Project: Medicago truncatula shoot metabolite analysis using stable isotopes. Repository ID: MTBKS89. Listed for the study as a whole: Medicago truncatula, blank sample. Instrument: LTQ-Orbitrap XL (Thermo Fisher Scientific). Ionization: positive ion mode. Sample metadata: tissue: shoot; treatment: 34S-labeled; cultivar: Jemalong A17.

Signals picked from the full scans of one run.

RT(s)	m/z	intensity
576	133.061	7.7e5
578	133.061	7.6e5
585	302.135	7.5e5
587	146.093	3.2e6
587	158.117	8.2e5
589	348.071	1.0e6
589	217.130	7.8e5
591	158.118	1.3e7
591	310.087	4.5e6
591	254.124	1.5e6
591	308.091	1.3e6
591	259.079	1.0e6
591	152.056	9.2e5
591	316.161	8.9e5
591	237.097	7.9e5
591	664.117	7.7e5
592	152.054	2.0e6
594	226.129	1.8e6
596	209.102	1.4e6
596	332.123	7.0e5
600	210.061	1.3e6
600	215.016	1.3e6
604	163.060	9.2e5
606	228.076	9.3e5
614	261.095	1.2e6
614	256.139	1.0e6
614	239.113	9.9e5
614	133.061	7.3e5
616	162.076	7.6e5
626	205.082	7.6e6
639	332.134	1.8e6
657	163.060	2.8e6
659	226.129	5.6e6
659	436.170	5.6e6
659	439.179	3.3e6
659	540.218	1.5e6
661	231.084	8.4e6
661	209.102	4.7e6
661	332.123	3.4e6
661	145.050	1.5e6
662	228.076	2.0e6
678	291.105	3.9e6
678	286.150	3.8e6
678	269.123	1.5e6
680	314.181	2.1e6
698	324.103	2.0e6
711	221.092	1.6e6
712	312.129	9.7e5
712	284.124	8.4e5
714	132.102	7.8e6
718	132.102	2.1e7
718	133.105	1.4e6
718	388.181	9.0e5
720	132.102	2.0e7
720	158.081	7.1e5
733	316.087	2.2e6
733	315.089	9.3e5
737	388.135	7.6e5
737	241.155	7.5e5
738	182.081	2.8e6
742	133.061	7.0e5
744	133.105	1.2e6
744	215.066	8.1e5
746	132.102	2.0e7
748	132.102	1.4e7
752	138.091	9.7e5
754	328.125	1.1e6
755	268.104	4.1e6
761	270.155	1.5e6
761	275.110	1.3e6
765	323.095	1.6e6
778	253.128	1.6e6
792	221.092	3.3e6
792	203.082	1.0e6
794	418.135	8.2e5
800	306.101	5.4e6
817	289.126	7.9e5
818	245.100	2.4e6
818	242.091	1.8e6
818	353.147	1.6e6
818	223.118	1.2e6
818	464.202	1.1e6
818	240.144	8.0e5
818	151.549	7.1e5
818	160.555	7.1e5
818	163.060	7.0e5
824	342.141	3.1e6
837	253.128	7.6e5
859	322.113	7.0e5
865	308.134	1.0e6
865	313.090	7.7e5
884	319.137	1.1e6
886	564.266	2.2e6
886	416.213	9.5e5
888	166.086	8.1e7
888	120.081	1.1e7
888	167.090	8.8e6
888	323.088	1.2e6
888	488.167	8.4e5
889	460.182	3.3e6
891	120.081	3.0e6
893	312.129	4.1e6
893	355.150	1.7e6
893	317.085	1.5e6
893	467.188	7.3e5
898	166.087	2.4e6
900	200.092	2.1e6
912	355.150	2.7e6
919	220.118	6.2e6
919	242.100	1.2e6
922	221.092	1.7e6
926	281.150	5.4e6
928	449.130	8.6e5
938	259.115	1.7e6
938	256.107	1.1e6
938	254.160	7.8e5
940	408.129	1.8e6
950	314.181	3.5e6
950	342.212	3.5e6
950	158.081	2.0e6
951	392.101	8.7e6
951	319.137	4.8e6
951	135.102	1.1e6
957	332.134	1.1e6
972	305.077	7.5e5
974	326.145	9.7e5
974	353.144	8.9e5
993	342.176	2.7e6
993	347.131	1.7e6
1004	355.114	1.3e6
1004	300.093	1.3e6
1008	353.135	7.3e5
1010	228.050	1.1e6
1016	326.145	7.4e6
1016	331.100	3.3e6
1016	291.108	1.1e6
1016	634.256	9.9e5
1016	231.050	9.9e5
1016	639.211	8.8e5
1017	194.550	1.3e6
1017	328.092	7.3e5
1025	356.155	7.4e5
1036	345.131	4.8e6
1036	573.266	7.8e5
1038	549.221	1.9e6
1038	231.170	8.9e5
1038	206.095	7.5e5
1039	205.097	1.0e8
1039	188.071	2.5e7
1039	409.187	7.9e6
1039	146.060	8.3e5
1041	569.271	9.7e6
1042	387.163	1.3e6
1042	601.261	8.7e5
1044	382.208	2.4e6
1053	277.166	5.2e6
1055	303.203	7.0e5
1057	369.166	8.2e5
1063	242.066	8.8e5
1074	433.135	2.4e6
1076	342.176	7.0e5
1086	340.160	2.1e6
1086	319.152	1.7e6
1086	307.177	1.1e6
1086	345.116	9.1e5
1092	369.166	7.6e5
1094	312.166	2.4e6
1094	317.121	1.6e6
1094	295.139	1.2e6
1105	422.239	1.6e6
1105	439.158	8.1e5
1105	434.203	7.5e5
1110	236.044	1.5e6
1111	433.134	6.2e7
1111	455.117	1.2e7
1111	340.161	1.0e7
1111	887.244	3.8e6
1111	662.288	3.3e6
1111	865.262	3.0e6
1111	397.108	1.4e6
1111	882.289	1.3e6
1111	772.288	1.3e6
1111	478.193	1.1e6
1111	558.171	7.9e5
1111	452.108	7.5e5
1111	755.262	7.4e5
1111	777.244	7.1e5
1113	345.116	3.2e6
1113	127.039	1.8e6
1113	667.243	1.4e6
1113	249.061	1.4e6
1113	201.557	7.4e5
1118	439.218	4.9e6
1118	461.200	9.4e5
1119	216.087	1.3e6
1119	367.150	8.9e5
1125	277.166	6.8e6
1135	373.184	7.8e5
1139	205.082	2.2e6
1143	261.145	8.8e6
1143	283.127	2.5e6
1150	364.124	3.1e6
1150	369.080	1.2e6
1155	374.145	1.3e6
1157	307.176	7.1e5
1161	302.124	2.7e6
1161	324.106	1.2e6
1161	319.150	8.0e5
1165	406.208	1.3e6
1165	227.128	1.0e6
1165	411.163	8.1e5
1171	434.203	1.4e6
1171	400.218	9.4e5
1173	437.145	1.2e6
1173	435.187	1.1e6
1177	307.093	2.5e6
1177	683.293	1.0e6
1181	209.154	6.6e6
1181	406.244	5.1e6
1181	411.200	2.0e6
1181	227.164	1.2e6
1181	389.218	8.9e5
1181	234.599	7.9e5
1182	420.764	1.2e6
1182	345.145	7.3e5
1184	340.161	1.9e6
1184	345.116	7.3e5
1186	387.202	7.7e6
1186	225.149	2.4e6
1186	409.184	1.6e6
1186	207.138	8.4e5
1198	347.168	2.5e6
1198	370.244	1.5e6
1198	342.212	1.1e6
1209	607.130	1.9e6
1211	508.239	1.6e6
1213	335.134	1.3e6
1213	370.171	1.0e6
1222	395.192	8.0e5
1232	345.145	6.4e6
1232	363.155	1.5e6
1232	385.137	9.4e5
1238	414.197	2.6e6
1238	379.160	2.0e6
1238	323.097	1.6e6
1238	419.153	1.4e6
1241	340.160	1.5e6
1241	307.175	7.4e5
1245	345.116	7.1e5
1247	345.145	1.4e6
1247	363.155	1.3e6
1251	681.277	8.6e6
1255	514.219	1.3e6
1257	445.135	8.1e5
1262	192.050	1.6e6
1262	248.113	7.1e5
1266	473.202	1.7e6
1268	403.208	8.0e5
1270	332.153	1.5e6
1270	385.186	1.5e6
1275	492.244	2.0e7
1275	209.154	1.5e7
1275	497.200	8.3e6
1275	966.455	6.5e6
1275	475.218	4.1e6
1275	971.411	2.9e6
1275	257.086	2.8e6
1275	457.208	1.9e6
1275	494.192	1.7e6
1275	520.276	9.6e5
1275	731.297	8.8e5
1282	352.161	1.1e6
1286	374.229	9.2e5
1288	393.176	3.9e6
1288	415.158	1.2e6
1288	249.061	8.5e5
1288	375.165	8.5e5
1294	473.202	1.2e6
1296	360.129	1.9e6
1298	624.287	1.2e6
1300	681.278	9.7e5
1302	252.087	5.2e6
1302	526.219	2.9e6
1304	221.117	1.2e6
1304	514.219	1.2e6
1304	418.208	1.1e6
1304	665.283	1.0e6
1304	383.171	9.6e5
1306	347.168	2.3e6
1306	342.213	1.0e6
1306	370.244	8.5e5
1308	364.197	1.2e6
1309	321.145	3.8e6
1309	333.167	1.6e6
1309	182.081	7.3e5
1311	295.093	1.4e6
1315	431.098	4.4e6
1317	683.293	1.1e6
1323	616.282	1.6e6
1328	503.249	7.1e6
1328	525.231	1.3e6
1328	271.102	7.3e5
1333	431.098	4.2e6
1337	395.191	6.1e6
1337	412.218	2.0e6
1337	417.174	1.7e6
1337	377.181	1.5e6
1339	321.145	2.5e6
1341	374.145	1.3e6
1343	623.125	2.6e6
1349	697.272	7.6e5
1354	505.265	3.3e6
1354	527.247	7.0e5
1365	252.087	1.3e6
1367	183.186	4.8e6
1375	542.214	1.2e6
1377	393.176	6.0e6
1377	410.203	5.2e6
1377	415.158	3.4e6
1377	216.065	7.8e5
1379	360.184	8.3e5
1379	476.192	7.3e5
1381	469.265	5.3e6
1381	413.202	2.6e6
1381	486.292	2.1e6
1381	471.187	1.6e6
1381	491.247	1.2e6
1381	251.149	1.1e6
1381	161.154	7.8e5
1381	254.110	7.3e5
1389	345.145	1.4e6
1389	467.249	7.0e5
1391	393.176	6.7e6
1391	410.203	4.2e6
1391	415.158	2.5e6
1393	526.219	8.0e5
1396	649.288	1.0e6
1402	783.178	3.5e6
1404	503.119	1.7e6
1406	371.207	1.6e6
1406	415.160	1.5e6
1406	450.198	1.1e6
1406	433.171	9.4e5
1408	667.298	1.3e6
1410	305.150	2.3e6
1414	321.145	8.9e5
1416	695.293	6.5e6
1418	436.218	2.2e6
1418	441.174	1.9e6
1418	419.192	1.3e6
1418	249.061	1.1e6
1419	415.160	1.7e6
1419	450.198	1.6e6
1421	554.188	1.4e6
1421	537.161	9.9e5
1421	455.153	7.3e5
1423	323.207	1.4e6
1423	267.144	8.1e5
1425	291.098	1.1e7
1425	313.080	1.1e6
1425	562.193	8.6e5
1427	975.205	2.1e6
1427	433.170	7.0e5
1431	945.194	1.3e6
1445	533.130	1.0e6
1447	476.250	2.5e6
1447	481.205	9.2e5
1449	388.161	2.1e6
1453	665.282	2.4e6
1455	289.165	1.8e6
1455	311.147	8.7e5
1457	436.218	8.0e5
1464	793.315	9.5e5
1464	555.265	8.9e5
1464	647.272	7.1e5
1471	526.219	8.1e6
1471	1253.580	1.7e6
1471	447.093	8.0e5
1475	1385.622	3.3e6
1475	712.289	2.5e6
1475	1402.650	9.2e5
1481	488.271	1.1e6
1486	555.265	4.3e6
1486	572.292	4.2e6
1486	409.207	2.4e6
1486	353.145	2.3e6
1486	499.203	1.9e6
1486	577.247	1.6e6
1486	297.110	1.1e6
1486	563.140	9.3e5
1486	335.134	7.8e5
1490	1121.575	1.4e6
1492	719.278	1.2e6
1492	1399.603	1.0e6
1492	1267.560	9.2e5
1494	457.207	1.3e7
1494	479.189	1.8e6
1494	439.197	8.4e5
1494	248.081	7.4e5
1496	1253.580	3.6e6
